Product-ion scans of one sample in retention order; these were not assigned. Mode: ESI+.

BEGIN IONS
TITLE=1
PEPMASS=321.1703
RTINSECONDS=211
135.0089 4
136.0171 5
153.0212 3
162.0704 3
190.0684 2
206.1011 2
208.0791 2
234.0972 61
235.1016 8
251.1243 26
252.1090 100
253.1123 12
254.1152 2
END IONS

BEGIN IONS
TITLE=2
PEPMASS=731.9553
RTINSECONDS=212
70.0348 4
181.0303 8
187.0893 5
229.1391 100
230.1438 12
295.1175 5
298.1623 4
401.1622 9
425.2663 5
526.3145 7
527.3265 4
587.1146 11
601.1310 9
602.1347 4
END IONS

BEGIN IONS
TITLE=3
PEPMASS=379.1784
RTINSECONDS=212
135.0085 4
139.0889 3
153.0210 3
180.1553 7
278.0898 40
279.0920 5
295.1173 27
296.1016 100
297.1057 13
298.1057 2
317.1393 3
344.2509 3
362.2599 4
364.2768 6
END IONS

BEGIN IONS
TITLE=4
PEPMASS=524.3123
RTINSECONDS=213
127.0083 35
153.0449 23
185.0802 40
403.2358 39
421.1548 23
421.2461 95
421.2993 55
422.2492 27
463.2758 36
465.2922 95
480.3206 100
480.3758 35
481.3234 37
522.3512 28
END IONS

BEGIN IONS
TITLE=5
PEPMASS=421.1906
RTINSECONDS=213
181.0306 15
190.0675 14
208.0800 15
299.0815 13
304.1519 6
320.1036 46
321.1067 7
331.1053 14
337.1294 55
338.1154 100
339.1187 24
343.0731 6
372.0766 6
387.0996 9
END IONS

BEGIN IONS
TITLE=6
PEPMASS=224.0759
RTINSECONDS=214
93.0294 3
121.0288 22
132.0218 26
133.0286 3
134.0373 6
149.0256 87
150.0303 8
160.0189 52
161.0226 4
164.0507 79
165.0563 9
192.0474 100
193.0513 5
224.0757 77
END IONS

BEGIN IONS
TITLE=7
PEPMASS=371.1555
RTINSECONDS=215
84.0521 5
88.9785 4
114.0116 4
127.0897 7
130.0643 13
136.0184 4
142.0104 66
159.0631 100
160.0681 9
170.0072 10
170.0459 5
181.0305 19
236.1303 5
369.2138 6
END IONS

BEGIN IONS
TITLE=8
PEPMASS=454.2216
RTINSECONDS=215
110.0466 25
145.0798 10
156.0564 31
169.0813 9
171.0961 9
195.0990 9
197.1147 10
251.1645 22
253.1814 9
269.1771 11
297.1736 12
406.2993 30
407.3015 8
452.3070 100
END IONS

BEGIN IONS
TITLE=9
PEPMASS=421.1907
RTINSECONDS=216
85.0010 5
131.0117 3
190.0684 19
191.0712 3
208.0800 9
320.1028 45
321.1063 8
337.1297 47
338.1146 100
339.1180 20
340.1198 2
END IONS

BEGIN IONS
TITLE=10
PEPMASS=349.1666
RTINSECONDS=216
193.0189 4
211.0311 5
220.0810 2
248.0774 48
249.0813 6
265.1048 30
266.0893 100
267.0927 12
END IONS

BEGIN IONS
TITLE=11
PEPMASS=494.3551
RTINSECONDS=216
95.0341 16
113.0465 36
114.0498 2
279.1580 13
280.1598 2
389.2729 10
390.2762 2
391.2887 100
392.2918 28
393.2944 4
448.3483 6
450.3640 82
451.3674 25
452.3715 4
END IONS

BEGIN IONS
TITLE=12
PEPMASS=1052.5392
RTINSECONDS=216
136.0534 26
181.0315 15
265.1049 13
337.1296 14
421.1842 13
447.1828 18
475.1796 63
476.1805 13
588.2653 38
589.2696 16
645.2897 100
646.2935 38
758.3776 43
759.3785 25
END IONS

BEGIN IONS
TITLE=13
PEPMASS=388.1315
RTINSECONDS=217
109.0746 8
147.0249 11
149.0743 9
158.0717 9
159.0605 9
173.0795 9
175.0997 50
179.0516 100
180.0546 8
181.0293 20
234.0610 61
235.0653 9
342.2541 10
388.1293 16
END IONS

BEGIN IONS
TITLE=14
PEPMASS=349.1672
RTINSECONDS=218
119.0242 6
159.0627 5
172.0561 4
202.0684 5
211.0278 3
246.0615 58
247.0646 8
248.0774 17
263.0898 23
264.0740 100
265.0773 19
265.1032 8
266.0891 32
267.0907 5
END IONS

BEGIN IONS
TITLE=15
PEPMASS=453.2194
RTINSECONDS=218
156.0561 32
167.0988 81
213.1074 72
274.1424 24
299.1898 33
320.1486 38
349.1311 36
358.2506 28
366.1577 57
367.1442 70
376.2599 35
404.2824 23
450.2898 100
451.2922 38
END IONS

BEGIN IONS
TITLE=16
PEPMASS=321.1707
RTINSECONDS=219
84.0534 13
86.0689 14
137.0248 11
138.0327 57
152.0370 12
192.0841 100
193.0872 13
208.0803 33
220.1052 32
221.1121 18
266.1131 17
275.1633 72
276.1659 13
321.1706 84
END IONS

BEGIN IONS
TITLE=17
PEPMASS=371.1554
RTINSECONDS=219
109.0761 8
114.0138 5
127.0886 5
136.0164 5
142.0102 57
159.0636 100
160.0673 9
161.0614 7
170.0072 8
247.0932 14
269.0771 25
270.0748 6
287.0885 9
288.0728 28
END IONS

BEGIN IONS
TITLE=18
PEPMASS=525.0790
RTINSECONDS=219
185.0798 8
236.1341 10
403.2340 7
421.2455 39
421.3007 35
422.2490 10
422.3024 9
463.2741 17
480.3227 16
480.3747 23
497.0835 41
498.0857 13
522.3509 7
525.0789 100
END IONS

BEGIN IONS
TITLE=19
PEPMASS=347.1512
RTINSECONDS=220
193.0195 4
194.0267 2
211.0312 5
220.0807 3
248.0777 53
249.0808 4
265.1050 26
266.0894 100
267.0929 7
END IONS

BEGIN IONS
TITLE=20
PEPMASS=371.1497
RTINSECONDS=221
192.0351 11
226.0687 9
243.0946 4
244.0814 12
247.0941 49
248.0952 8
266.0865 4
269.0763 100
270.0696 9
287.0886 32
288.0724 86
289.0750 10
327.1545 7
371.1492 49
END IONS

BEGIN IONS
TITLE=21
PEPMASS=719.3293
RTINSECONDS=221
265.1053 14
269.0781 16
270.0771 3
287.0897 5
288.0732 19
289.0778 3
357.1696 4
371.1501 100
372.1534 22
373.1617 4
416.1274 4
571.0835 4
587.1219 3
601.1313 3
END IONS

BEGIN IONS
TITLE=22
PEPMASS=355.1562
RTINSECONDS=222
120.0575 63
138.0326 33
180.0831 19
192.0833 50
198.0373 21
208.0810 28
209.0383 19
216.0484 23
230.1004 18
233.1129 87
255.0958 100
274.0919 82
309.1485 26
355.1562 55
END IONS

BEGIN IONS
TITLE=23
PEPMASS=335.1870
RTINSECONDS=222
135.0091 3
136.0166 4
162.0709 2
190.0686 2
234.0976 64
235.1014 8
251.1250 33
252.1094 100
253.1127 13
END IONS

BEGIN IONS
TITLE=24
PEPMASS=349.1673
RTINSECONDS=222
120.0570 18
121.0604 3
147.0957 3
159.0977 3
193.0194 4
211.0311 6
220.0804 3
248.0777 43
249.0788 5
250.0930 6
265.1050 24
266.0895 100
267.0930 14
268.1024 8
END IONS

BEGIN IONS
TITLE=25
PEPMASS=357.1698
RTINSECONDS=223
134.0244 3
135.0330 12
189.0840 28
190.0834 2
230.0993 18
233.1137 100
234.1158 13
255.0966 89
256.0999 10
273.1084 5
274.0929 72
275.0959 7
276.0983 3
357.1695 35
END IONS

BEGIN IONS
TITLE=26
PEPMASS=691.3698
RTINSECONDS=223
233.1136 4
255.0974 17
256.1011 2
274.0928 18
275.0972 3
357.1702 100
358.1740 21
359.1777 3
END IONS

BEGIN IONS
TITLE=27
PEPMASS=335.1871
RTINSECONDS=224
135.0103 2
136.0169 3
153.0215 3
190.0674 2
232.0818 4
234.0976 55
235.1002 4
250.0924 5
251.1252 30
252.1090 100
253.1138 13
254.1138 2
END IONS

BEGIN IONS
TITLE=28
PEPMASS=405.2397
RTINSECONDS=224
120.0236 7
149.0533 40
159.0636 100
160.0673 11
187.0973 13
275.1662 24
287.1324 6
304.1539 29
305.1401 22
306.1237 6
321.1823 15
323.1506 10
324.1345 14
387.2240 17
END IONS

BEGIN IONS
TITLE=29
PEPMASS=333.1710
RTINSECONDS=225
119.0255 4
160.0559 4
188.0525 10
206.0657 2
232.0817 70
233.0851 9
234.0969 12
249.1090 24
250.0935 100
251.0972 11
252.1089 25
END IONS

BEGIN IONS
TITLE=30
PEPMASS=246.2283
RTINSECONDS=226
95.0325 13
97.0131 7
106.0612 7
111.0313 6
121.0162 22
139.0282 27
153.0447 20
163.1281 9
180.1575 9
198.1072 7
212.1226 9
228.2153 15
244.0501 8
246.2287 100
END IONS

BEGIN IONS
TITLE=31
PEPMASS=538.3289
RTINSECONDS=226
121.0153 13
127.0092 19
153.0445 31
179.0521 12
185.0798 86
186.0864 47
230.0788 25
417.2501 13
433.2430 17
477.2889 15
479.3073 100
480.3091 36
494.3878 14
536.3443 11
END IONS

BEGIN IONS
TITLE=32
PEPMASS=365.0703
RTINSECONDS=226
128.0125 4
139.0525 4
161.0771 4
196.9827 4
208.0795 4
212.0382 4
225.0453 4
248.0784 6
262.0941 47
263.0978 6
266.0885 15
279.1212 29
280.1060 100
281.1089 18
END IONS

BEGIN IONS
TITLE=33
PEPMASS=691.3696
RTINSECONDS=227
233.1137 3
251.1249 5
255.0968 12
274.0926 14
275.0960 2
357.1701 100
358.1731 22
359.1758 2
END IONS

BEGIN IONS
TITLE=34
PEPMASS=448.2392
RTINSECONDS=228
96.0549 11
114.0670 31
190.0694 3
208.0815 4
285.1483 9
303.1592 100
304.1623 21
320.1866 89
321.1730 55
322.1750 13
329.1407 5
347.1508 5
363.1456 4
364.1775 7
END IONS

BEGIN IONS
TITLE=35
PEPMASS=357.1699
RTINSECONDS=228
134.0254 3
135.0328 9
189.0844 21
190.0868 2
230.1000 17
231.1032 2
233.1134 100
234.1160 12
255.0965 96
256.1002 11
273.1082 8
274.0920 73
275.0954 8
357.1695 39
END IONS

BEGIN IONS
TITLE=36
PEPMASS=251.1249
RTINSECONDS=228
107.0113 17
135.0090 51
136.0167 54
153.0211 31
154.0287 11
162.0716 20
178.1032 5
180.0470 13
190.0682 17
206.1002 9
208.0801 12
234.0972 100
235.1009 11
246.0657 8
END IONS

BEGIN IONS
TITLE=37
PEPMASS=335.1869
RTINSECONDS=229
135.0092 4
136.0169 5
153.0215 3
162.0712 3
180.0470 2
190.0683 3
206.1010 2
234.0976 69
235.1010 8
251.1249 27
252.1093 100
253.1127 13
END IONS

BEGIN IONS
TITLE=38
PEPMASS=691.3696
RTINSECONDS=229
233.1133 3
255.0968 15
256.1002 3
274.0926 16
275.0957 3
357.1700 100
358.1732 23
359.1761 3
END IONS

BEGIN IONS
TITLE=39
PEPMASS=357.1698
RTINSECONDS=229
134.0244 4
135.0327 12
189.0833 26
190.0866 4
201.0074 3
230.1001 19
233.1130 100
234.1159 16
255.0964 92
256.0995 10
273.1081 7
274.0920 70
275.0934 8
357.1688 37
END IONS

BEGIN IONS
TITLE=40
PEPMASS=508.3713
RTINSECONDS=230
111.0308 4
121.0162 7
139.0281 3
139.0899 3
153.0451 38
154.0479 3
171.0571 11
389.2732 4
417.2692 6
431.2856 3
449.2961 100
450.2993 29
451.3028 5
508.3710 38
END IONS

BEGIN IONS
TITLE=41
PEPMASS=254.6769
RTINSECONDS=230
93.0438 7
95.0590 6
97.0752 6
111.0306 36
121.0158 43
121.0770 12
139.0898 8
153.0449 100
154.0479 6
191.1362 8
207.0957 7
212.1229 60
213.1257 6
221.1489 25
END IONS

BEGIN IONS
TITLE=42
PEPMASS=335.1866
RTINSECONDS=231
120.0562 7
136.0160 4
153.0212 4
162.0726 2
190.0682 3
234.0973 52
235.0993 6
251.1245 26
252.1094 100
253.1123 12
254.1138 2
274.1298 3
END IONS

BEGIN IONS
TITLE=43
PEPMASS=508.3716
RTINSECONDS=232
111.0307 7
121.0158 12
139.0895 8
153.0451 50
171.0569 12
403.2886 7
417.2686 7
447.2803 30
448.2843 9
449.2961 100
450.2993 28
462.3640 5
506.3553 8
508.3709 36
END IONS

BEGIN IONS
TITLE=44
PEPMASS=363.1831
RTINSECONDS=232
135.0091 2
207.0361 2
208.0433 2
225.0477 3
262.0939 48
263.0974 7
279.1212 32
280.1056 100
281.1096 13
282.1113 2
END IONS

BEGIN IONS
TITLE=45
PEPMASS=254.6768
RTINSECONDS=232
93.0437 5
95.0590 4
97.0750 4
111.0305 35
121.0158 43
121.0773 8
139.0282 8
139.0893 6
153.0449 100
154.0473 9
198.1064 5
212.1230 59
213.1249 6
221.1490 10
END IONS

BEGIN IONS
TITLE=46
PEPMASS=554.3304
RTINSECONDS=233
84.0167 6
126.0314 76
127.0349 6
138.0327 100
139.0352 9
144.0438 28
168.0456 41
184.0547 5
186.0577 33
204.0697 92
205.0734 7
313.1418 10
465.2810 7
551.1724 6
END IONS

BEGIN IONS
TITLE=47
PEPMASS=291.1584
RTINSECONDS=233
95.0593 3
121.0406 2
146.0750 5
162.0707 4
164.0514 9
188.0521 6
190.0683 75
191.0717 7
206.0640 8
207.0963 19
208.0801 100
209.0842 10
END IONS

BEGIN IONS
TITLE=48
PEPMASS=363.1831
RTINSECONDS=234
225.0495 5
250.2397 4
262.0943 50
263.0956 10
266.0885 5
279.1229 25
280.1059 100
280.2512 14
281.1088 16
281.2550 3
282.1187 5
297.2504 4
298.2644 6
326.2574 5
END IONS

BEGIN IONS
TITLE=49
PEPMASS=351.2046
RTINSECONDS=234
81.0428 11
95.0582 12
97.0757 10
131.0617 13
133.0775 10
149.0767 12
161.0754 18
161.1093 10
185.1160 15
207.0817 11
235.1888 10
266.0886 11
349.1927 11
351.2067 100
END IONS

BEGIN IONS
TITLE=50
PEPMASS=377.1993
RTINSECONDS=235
87.0171 6
190.0685 17
191.0713 2
207.0961 3
208.0804 7
276.1104 50
277.1136 7
293.1375 53
294.1221 100
295.1255 14
END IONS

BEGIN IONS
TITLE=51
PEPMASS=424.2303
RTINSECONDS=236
109.0760 11
121.0777 12
128.0475 100
183.0959 11
195.0984 12
268.1411 12
276.1086 11
280.2511 24
293.1383 16
293.1780 24
294.1181 11
335.1915 11
407.2828 16
422.2839 56
END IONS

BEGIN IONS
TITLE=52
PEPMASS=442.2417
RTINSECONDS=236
104.0089 13
241.2014 11
266.2347 37
278.2354 55
279.2374 11
280.2503 11
296.2470 100
297.2502 20
314.2582 50
324.2429 20
342.2543 70
343.2579 15
360.2655 93
361.2691 19
END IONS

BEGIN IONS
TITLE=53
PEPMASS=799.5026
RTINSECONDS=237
266.2350 3
296.2471 8
314.2586 11
315.2623 2
324.2436 3
342.2547 25
343.2581 5
360.2661 100
361.2694 23
362.2719 3
END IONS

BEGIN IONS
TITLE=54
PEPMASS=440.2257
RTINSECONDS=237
104.0089 14
266.2347 39
278.2352 56
279.2380 13
280.2505 11
296.2470 100
297.2502 22
314.2584 52
315.2618 12
324.2431 19
342.2546 71
343.2580 17
360.2657 92
361.2690 21
END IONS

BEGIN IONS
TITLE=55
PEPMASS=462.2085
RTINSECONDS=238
276.2176 32
277.2021 43
278.2355 20
296.2466 26
302.2339 84
303.2337 21
320.2453 60
321.2487 12
342.2539 15
346.2256 21
354.2238 13
364.2373 37
382.2480 100
383.2521 21
END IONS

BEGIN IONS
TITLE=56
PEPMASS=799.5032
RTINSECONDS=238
266.2354 2
278.2358 2
296.2475 8
314.2586 11
324.2436 3
342.2548 24
343.2581 5
360.2661 100
361.2696 22
362.2725 3
END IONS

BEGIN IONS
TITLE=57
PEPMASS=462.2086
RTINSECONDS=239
276.2177 32
277.2019 47
278.2353 15
296.2467 19
302.2342 92
303.2333 25
320.2454 66
321.2485 15
342.2540 10
346.2263 21
364.2373 41
365.2403 10
382.2487 100
383.2513 24
END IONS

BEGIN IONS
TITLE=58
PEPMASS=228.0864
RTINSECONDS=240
115.0295 2
128.0394 2
141.0476 11
167.0531 32
168.0609 100
169.0667 21
184.0934 3
196.0577 24
197.0610 2
228.0862 99
END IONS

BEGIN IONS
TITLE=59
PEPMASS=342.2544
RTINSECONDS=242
85.0738 4
95.0592 4
113.0717 7
133.0784 6
135.0938 4
241.2012 5
278.2356 25
279.2392 4
280.2510 100
281.2546 9
282.2664 15
296.2467 19
298.2625 33
326.2590 8
END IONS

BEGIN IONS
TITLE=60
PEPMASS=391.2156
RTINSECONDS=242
116.0472 10
157.0822 13
161.1117 16
190.0712 28
208.0821 10
224.1000 10
272.1162 15
290.1262 84
291.1339 17
307.1563 43
308.1384 100
309.1378 17
373.2688 11
389.2760 11
END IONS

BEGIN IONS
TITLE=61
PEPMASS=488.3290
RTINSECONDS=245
74.0314 9
86.0692 62
132.0790 35
187.1257 37
197.1108 6
215.1229 26
228.1804 100
229.1828 14
233.1342 62
234.1362 9
236.1320 8
256.1767 22
431.0711 25
486.3538 67
END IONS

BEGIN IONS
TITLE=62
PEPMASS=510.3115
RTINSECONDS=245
142.0247 16
206.0621 5
236.1342 23
296.1734 8
297.1282 6
335.2218 13
353.1961 10
379.2131 13
397.2243 100
398.2270 22
449.2951 11
466.2808 5
494.3445 15
510.3116 97
END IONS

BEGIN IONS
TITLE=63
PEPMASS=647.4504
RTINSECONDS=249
126.0295 8
138.0322 20
153.0523 9
168.0454 7
177.0135 19
186.0564 10
204.0694 17
291.1663 10
291.2196 15
317.1988 9
323.1937 9
335.2101 100
336.2129 18
351.1753 6
END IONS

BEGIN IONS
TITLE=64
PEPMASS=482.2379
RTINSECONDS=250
266.2347 16
278.2350 37
279.2361 11
296.2469 75
297.2505 15
314.2569 33
320.2477 45
324.2433 16
338.2587 12
342.2548 34
360.2652 30
366.2554 14
384.2666 100
385.2698 22
END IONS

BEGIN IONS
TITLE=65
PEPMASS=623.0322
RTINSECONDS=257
289.9330 5
309.1908 5
331.9447 7
351.9496 4
393.9633 13
413.9696 7
415.9685 10
455.9826 13
475.9905 16
477.9853 27
540.0036 78
541.0065 7
558.0140 27
623.0319 100
END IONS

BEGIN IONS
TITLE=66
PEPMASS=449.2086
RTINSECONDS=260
122.0035 37
131.9710 21
136.9504 7
144.9976 12
153.9781 24
177.9801 100
178.9827 7
179.9758 8
191.1617 7
195.0079 27
223.0049 30
250.2020 10
278.1991 85
279.2022 17
END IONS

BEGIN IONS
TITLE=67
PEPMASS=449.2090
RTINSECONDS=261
122.0034 43
131.9709 25
136.9497 10
144.9975 14
153.9783 21
177.9803 100
178.9825 8
179.9766 8
195.0079 27
209.1735 7
223.0047 26
250.2028 10
278.1996 83
279.2025 14
END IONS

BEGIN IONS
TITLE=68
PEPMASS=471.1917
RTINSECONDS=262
104.0092 16
294.2670 45
306.2681 57
307.2710 21
324.2796 100
325.2827 31
342.2915 44
343.2937 18
352.2762 25
370.2866 86
371.2911 33
388.2984 99
389.3008 48
471.1928 41
END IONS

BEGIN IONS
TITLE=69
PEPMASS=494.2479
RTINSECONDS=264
81.0422 8
88.0121 15
95.0584 10
98.9581 13
109.0761 10
135.0943 7
154.9897 16
173.0014 17
217.1803 6
235.1897 15
309.2313 100
310.2360 20
322.2268 17
431.0680 6
END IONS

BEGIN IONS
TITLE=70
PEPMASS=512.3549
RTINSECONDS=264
144.0801 5
236.1344 100
237.1382 11
478.3486 3
494.3452 12
495.3453 4
496.3587 14
497.3622 4
498.3758 4
510.3459 4
512.3547 81
END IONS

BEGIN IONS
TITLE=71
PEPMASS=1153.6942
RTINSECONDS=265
204.0666 5
244.1159 9
342.1244 6
429.2003 7
430.2072 6
439.2190 5
447.1870 6
473.2279 7
681.4633 30
907.5708 6
1109.6708 6
1135.6935 9
1136.6993 10
1153.6953 100
END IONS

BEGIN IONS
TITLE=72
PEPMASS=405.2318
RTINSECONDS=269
190.0685 5
208.0797 4
304.1432 39
305.1477 8
321.1705 40
322.1552 100
323.1581 19
END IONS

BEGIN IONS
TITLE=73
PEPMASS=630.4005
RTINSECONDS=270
126.0316 4
138.0333 15
144.0446 4
168.0449 7
186.0573 7
204.0696 8
280.2526 14
281.2553 4
298.2626 16
299.2661 4
316.2745 100
317.2773 21
318.2810 4
335.2096 2
END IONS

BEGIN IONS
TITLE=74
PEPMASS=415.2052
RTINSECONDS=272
91.0274 4
107.0606 9
119.0616 100
120.0653 11
133.0425 2
135.0577 16
END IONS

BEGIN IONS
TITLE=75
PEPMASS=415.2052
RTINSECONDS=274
91.0271 6
107.0602 14
117.0471 2
119.0615 100
120.0650 13
133.0423 3
135.0581 17
END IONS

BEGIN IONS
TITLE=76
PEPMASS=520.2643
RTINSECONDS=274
88.0123 10
93.0437 10
95.0588 9
98.9583 15
107.0601 9
149.1109 8
154.9888 13
173.0019 27
184.0547 100
236.1335 9
261.2091 22
335.2484 92
336.2507 23
348.2459 19
END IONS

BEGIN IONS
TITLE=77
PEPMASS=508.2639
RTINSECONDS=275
81.0425 9
88.0124 17
95.0594 8
98.9577 15
154.9892 14
161.1124 8
173.0008 10
236.1331 16
249.2082 13
323.2473 100
324.2505 22
324.2779 11
336.2419 14
412.3020 15
END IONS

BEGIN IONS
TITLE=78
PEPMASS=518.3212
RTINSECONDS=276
107.0604 3
184.0551 100
185.0593 6
236.1344 19
237.1373 7
311.2487 4
335.2444 7
431.2085 7
497.3641 8
498.3652 4
515.2851 4
515.3751 16
516.3104 7
516.3825 4
END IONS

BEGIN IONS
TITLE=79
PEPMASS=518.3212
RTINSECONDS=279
86.0692 4
104.0816 23
124.9763 6
184.0547 100
185.0580 6
258.0959 2
335.2480 3
337.2633 2
500.3099 5
518.3201 14
END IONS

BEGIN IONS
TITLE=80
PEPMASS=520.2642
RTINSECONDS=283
81.0422 2
88.0125 4
95.0597 3
98.9583 5
106.0248 3
109.0764 3
154.9895 12
173.0018 11
245.2112 4
260.0393 2
263.2232 12
337.2642 100
338.2671 16
350.2603 12
END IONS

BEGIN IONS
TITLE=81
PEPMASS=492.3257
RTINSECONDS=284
86.0692 6
104.0821 19
177.9807 8
184.0553 91
223.0048 6
236.1336 15
304.2144 6
322.2252 6
389.2573 19
405.2556 100
406.2569 27
431.0676 8
473.1900 5
492.3252 17
END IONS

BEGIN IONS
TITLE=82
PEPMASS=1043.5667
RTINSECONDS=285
106.0247 11
154.9898 8
173.0018 4
245.2121 5
260.0395 6
263.2236 19
337.2641 100
338.2680 22
350.2600 9
417.2337 14
504.2687 24
505.2715 7
522.2792 59
523.2830 16
END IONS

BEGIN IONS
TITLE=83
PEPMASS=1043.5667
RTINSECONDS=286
88.0122 7
106.0254 12
154.9905 10
173.0043 8
245.2120 6
263.2232 16
337.2637 100
338.2681 25
350.2609 8
417.2329 15
504.2691 18
522.2810 44
523.2823 13
544.2625 8
END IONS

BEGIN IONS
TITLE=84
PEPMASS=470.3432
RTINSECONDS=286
95.0592 3
109.0770 3
122.0051 3
144.0796 5
177.9814 4
189.0734 2
236.1344 100
237.1380 9
299.2451 4
309.2263 2
381.2562 8
452.3322 18
453.3346 3
470.3439 76
END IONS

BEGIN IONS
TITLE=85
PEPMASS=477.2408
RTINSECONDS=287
122.0032 42
131.9704 20
136.9500 9
144.9974 12
153.9788 24
177.9800 100
178.9832 7
179.9764 8
195.0078 29
223.0049 34
278.2351 10
306.2318 83
307.2344 18
337.2638 23
END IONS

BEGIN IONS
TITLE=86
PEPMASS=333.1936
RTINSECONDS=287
91.0269 4
95.0608 6
109.0389 5
121.0782 6
141.0709 4
149.1104 5
159.0957 4
208.9991 4
225.0286 11
234.0974 6
252.1124 7
317.1988 4
331.1782 12
333.1945 100
END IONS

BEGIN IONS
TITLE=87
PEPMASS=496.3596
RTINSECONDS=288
144.0805 4
162.0923 3
236.1345 100
237.1382 11
478.3483 9
479.3520 3
496.3595 40
END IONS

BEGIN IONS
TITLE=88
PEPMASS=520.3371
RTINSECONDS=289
86.0694 3
124.9760 5
159.0637 3
184.0549 100
185.0581 6
337.2649 7
415.2751 12
416.2774 3
431.2709 75
432.2747 18
433.2782 3
518.3405 13
END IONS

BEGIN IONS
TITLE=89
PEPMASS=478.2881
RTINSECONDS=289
81.0420 3
95.0592 4
98.9581 2
109.0763 3
121.0773 2
154.9900 4
173.0016 3
216.0468 3
263.2240 4
306.2681 18
307.2717 4
337.2640 100
338.2674 23
339.2702 3
END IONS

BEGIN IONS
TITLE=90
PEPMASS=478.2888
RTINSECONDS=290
81.0422 5
95.0594 8
98.9583 5
109.0764 4
121.0773 4
154.9888 4
173.0022 4
236.1339 3
263.2234 5
306.2682 22
307.2719 6
337.2637 100
338.2676 23
339.2706 4
END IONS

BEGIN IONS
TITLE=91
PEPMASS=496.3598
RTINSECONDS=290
144.0801 4
236.1343 100
237.1380 11
457.2264 4
476.3320 9
477.3349 3
478.3460 4
494.3438 45
496.3578 17
END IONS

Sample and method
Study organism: Several mushrooms species
MS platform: impact HD
Sample: extract: methanol; material: mushroom fruiting body tissue; setting: wild collected, mushroom festival, rural
Project: Mount Pisgah Mushrooms 2019 Samples
